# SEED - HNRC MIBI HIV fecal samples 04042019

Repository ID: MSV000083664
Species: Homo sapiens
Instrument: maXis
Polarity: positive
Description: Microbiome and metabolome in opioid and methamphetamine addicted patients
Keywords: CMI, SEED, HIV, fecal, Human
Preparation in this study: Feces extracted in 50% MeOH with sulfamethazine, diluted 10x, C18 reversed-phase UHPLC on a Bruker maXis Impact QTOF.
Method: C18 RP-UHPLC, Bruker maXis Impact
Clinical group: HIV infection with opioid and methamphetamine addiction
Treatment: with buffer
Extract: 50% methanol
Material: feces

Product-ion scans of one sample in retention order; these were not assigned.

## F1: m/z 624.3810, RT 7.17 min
393.9711: 3.1
455.9881: 2.4
475.9929: 2.2
477.9886: 4.5
540.0055: 12.5
558.0171: 3.5
622.0284: 100.0
624.3797: 6.8

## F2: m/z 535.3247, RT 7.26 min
165.0888: 3.9
535.3235: 100.0

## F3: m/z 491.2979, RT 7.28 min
491.2976: 100.0

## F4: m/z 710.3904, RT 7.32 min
707.4500: 3.8
710.3907: 100.0

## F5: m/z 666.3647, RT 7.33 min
133.0841: 2.6
233.1886: 2.7
607.3953: 2.4
666.3637: 100.0

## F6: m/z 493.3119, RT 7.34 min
142.0606: 5.0
491.2979: 25.6
493.3127: 100.0

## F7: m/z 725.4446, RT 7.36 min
725.4441: 100.0

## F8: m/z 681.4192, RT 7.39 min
128.9524: 1.5
681.4185: 100.0

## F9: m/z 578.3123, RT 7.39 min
519.3251: 4.1
578.3127: 100.0

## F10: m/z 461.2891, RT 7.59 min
207.0317: 8.1
223.0638: 11.0
225.0398: 4.8
281.0504: 4.9
299.0584: 12.6
461.2880: 100.0

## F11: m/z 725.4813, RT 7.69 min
128.9560: 1.4
725.4791: 100.0

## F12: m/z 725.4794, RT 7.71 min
725.2848: 0.5
725.4803: 100.0

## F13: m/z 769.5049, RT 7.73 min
766.5468: 1.7
769.5082: 100.0

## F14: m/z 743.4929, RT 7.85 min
128.9546: 3.2
743.4935: 100.0

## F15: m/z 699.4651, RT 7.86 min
519.2695: 1.0
699.4664: 100.0

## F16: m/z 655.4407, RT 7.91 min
128.9546: 2.7
325.2056: 4.7
655.4434: 100.0

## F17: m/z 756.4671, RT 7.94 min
133.0880: 6.3
177.1109: 6.4
756.4648: 100.0

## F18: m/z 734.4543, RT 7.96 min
89.0589: 6.9
128.9532: 3.6
177.1094: 4.5
437.2458: 3.8
731.4788: 3.9
734.4502: 100.0

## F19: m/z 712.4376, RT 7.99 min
712.4376: 100.0

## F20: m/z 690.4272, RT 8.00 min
133.0827: 5.0
173.1007: 3.4
177.0961: 3.4
552.5413: 3.9
687.4697: 5.1
690.4221: 100.0

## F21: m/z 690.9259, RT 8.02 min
133.0829: 5.3
519.2645: 5.8
690.9266: 100.0

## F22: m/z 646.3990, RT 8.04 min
89.0606: 2.7
128.9519: 2.4
133.0849: 3.4
222.8966: 2.5
646.3973: 100.0

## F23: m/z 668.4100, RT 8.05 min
133.0844: 5.8
665.3901: 5.6
668.4110: 100.0

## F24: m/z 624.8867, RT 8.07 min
393.9713: 2.5
455.9877: 2.0
475.9957: 2.1
477.9904: 4.8
540.0074: 11.6
558.0165: 3.9
622.0290: 100.0
623.0314: 15.9
624.8849: 2.3

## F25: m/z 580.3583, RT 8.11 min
519.2679: 5.7
580.3574: 100.0

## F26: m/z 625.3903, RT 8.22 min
393.9716: 2.9
413.9751: 2.1
455.9874: 2.9
475.9933: 2.5
477.9895: 5.3
540.0074: 10.6
541.0130: 2.8
558.0145: 3.7
622.0288: 100.0
623.0325: 25.8
625.3929: 3.9

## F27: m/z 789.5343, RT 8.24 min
184.0751: 3.0
310.2790: 0.9
789.5327: 100.0

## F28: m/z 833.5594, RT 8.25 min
309.2841: 2.7
833.5614: 100.0

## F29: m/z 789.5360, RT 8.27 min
133.0875: 2.5
184.0725: 5.4
789.5333: 100.0

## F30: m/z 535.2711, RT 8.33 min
128.9525: 2.5
282.2759: 4.1
299.3083: 2.7
355.0778: 2.9
356.0681: 2.8
419.1859: 2.5
434.2508: 4.4
435.2584: 3.6
447.2194: 6.5
448.2106: 3.1
506.2187: 2.4
507.2425: 5.1
507.2806: 14.8
509.2815: 2.5
520.2567: 2.3
535.2705: 100.0

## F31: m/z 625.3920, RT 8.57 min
393.9693: 3.0
455.9883: 2.7
475.9930: 3.0
477.9882: 6.2
540.0050: 11.4
558.0165: 4.3
622.0292: 100.0
623.0312: 25.5
625.3922: 3.6

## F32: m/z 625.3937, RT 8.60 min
393.9715: 2.5
415.9743: 2.4
455.9894: 2.7
475.9964: 2.9
477.9903: 5.5
540.0060: 12.4
541.0108: 2.5
558.0168: 4.2
622.0297: 100.0
623.0334: 25.4
625.3939: 4.5

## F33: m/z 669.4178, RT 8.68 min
128.9536: 6.1
669.4196: 100.0

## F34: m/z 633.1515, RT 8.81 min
128.9529: 2.8
223.0658: 4.1
224.0590: 4.3
225.0489: 2.6
269.0052: 4.6
284.0559: 2.4
285.0082: 3.8
299.0533: 2.7
355.0716: 6.1
356.0713: 6.6
357.0662: 11.2
358.0656: 3.9
359.0633: 2.5
630.3884: 2.7
633.1514: 100.0

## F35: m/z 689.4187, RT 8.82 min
184.8898: 2.9
233.1891: 2.8
451.2298: 2.8
633.1443: 2.9
634.1472: 4.1
687.4532: 3.2
689.4177: 100.0

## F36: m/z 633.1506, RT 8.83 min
73.0469: 2.9
223.0660: 6.3
224.0638: 3.4
225.0633: 5.0
268.0115: 2.4
268.9953: 2.8
281.0526: 4.3
283.0538: 3.3
285.0090: 4.6
299.0616: 3.3
301.0564: 2.7
343.0132: 4.2
355.0690: 7.9
356.0706: 6.0
357.0685: 17.8
358.0660: 2.5
359.0645: 2.6
633.1509: 100.0

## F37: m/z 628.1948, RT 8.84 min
73.0473: 9.3
149.0456: 11.3
207.0351: 13.5
223.0642: 48.7
266.9998: 34.3
267.9993: 9.4
281.0523: 43.4
282.0551: 11.1
285.0122: 22.1
299.0631: 35.0
341.0185: 10.3
355.0692: 85.4
356.0707: 35.1
357.0684: 18.4
371.1013: 20.5
429.0911: 10.1
625.3940: 100.0
626.3972: 40.6

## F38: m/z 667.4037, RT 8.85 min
128.9532: 3.1
233.1951: 7.4
242.8473: 6.2
277.2157: 3.7
667.4048: 100.0

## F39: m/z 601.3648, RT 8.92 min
80.9496: 2.3
122.0687: 1.9
128.9540: 2.6
165.0919: 2.4
598.3886: 2.6
599.4251: 2.2
601.3649: 100.0

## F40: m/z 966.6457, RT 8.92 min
254.2142: 2.1
966.6479: 100.0

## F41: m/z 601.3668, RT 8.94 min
184.8916: 4.4
277.2166: 4.9
601.3630: 100.0

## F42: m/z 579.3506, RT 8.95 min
69.9685: 3.3
121.0617: 2.8
233.1890: 3.1
523.2890: 2.1
579.3505: 100.0

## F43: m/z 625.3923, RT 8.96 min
393.9699: 2.6
413.9769: 2.2
455.9883: 3.0
475.9954: 2.8
477.9902: 4.8
540.0069: 11.5
541.0087: 2.4
558.0154: 4.5
622.0294: 100.0
623.0322: 24.4
625.3915: 5.2

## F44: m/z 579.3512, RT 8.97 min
184.8903: 2.9
346.7891: 2.9
579.3517: 100.0

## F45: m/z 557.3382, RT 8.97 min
184.8892: 9.5
554.3637: 4.6
557.3383: 100.0

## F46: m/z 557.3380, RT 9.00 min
80.9487: 3.0
184.8922: 4.3
242.8513: 3.1
277.2142: 3.5
557.3361: 100.0

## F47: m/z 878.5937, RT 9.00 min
254.2175: 1.1
313.2722: 1.7
878.5983: 100.0

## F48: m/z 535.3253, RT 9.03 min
128.9518: 7.0
184.8895: 20.3
242.8492: 8.1
266.9973: 7.6
282.2806: 29.9
495.2975: 16.9
535.3258: 100.0

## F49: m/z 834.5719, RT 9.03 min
254.2099: 1.3
255.2187: 0.9
831.5432: 1.1
834.5710: 100.0

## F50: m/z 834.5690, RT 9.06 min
89.0592: 2.2
216.9223: 2.4
284.8096: 2.0
834.5701: 100.0

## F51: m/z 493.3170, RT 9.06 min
80.9466: 5.8
493.3161: 100.0

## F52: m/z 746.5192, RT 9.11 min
117.0930: 0.9
148.0021: 0.8
184.0739: 1.1
184.8916: 0.7
488.2763: 0.9
746.5187: 100.0

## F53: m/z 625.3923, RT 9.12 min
393.9704: 3.9
413.9817: 2.2
455.9885: 3.5
475.9962: 3.2
477.9915: 4.8
540.0054: 12.1
541.0084: 2.6
558.0167: 4.3
622.0296: 100.0
623.0304: 25.1
625.3912: 5.4

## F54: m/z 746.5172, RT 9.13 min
80.9490: 2.7
184.8898: 2.7
242.8468: 1.8
342.7777: 1.7
346.7890: 1.7
464.2784: 1.8
746.5196: 100.0

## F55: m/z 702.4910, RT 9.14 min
184.8882: 1.8
300.8080: 1.4
702.4918: 100.0

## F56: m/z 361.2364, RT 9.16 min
184.8882: 10.9
185.8882: 6.5
249.1081: 3.8
359.2171: 7.1
361.2351: 100.0

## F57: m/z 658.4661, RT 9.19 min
184.8905: 1.2
658.4668: 100.0

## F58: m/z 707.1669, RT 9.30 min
184.8906: 1.8
223.0590: 2.0
281.0559: 1.8
283.0513: 1.8
299.0619: 1.7
355.0660: 4.7
356.0683: 3.8
357.0693: 6.1
431.0836: 3.3
707.1683: 100.0

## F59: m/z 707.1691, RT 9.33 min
223.0605: 7.7
242.8490: 5.7
281.0487: 4.0
297.0824: 4.3
355.0714: 6.1
357.0708: 9.3
431.0881: 4.2
707.1689: 100.0

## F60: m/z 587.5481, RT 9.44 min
80.9482: 1.3
184.8927: 2.8
346.7920: 1.3
558.0214: 3.2
587.5485: 100.0
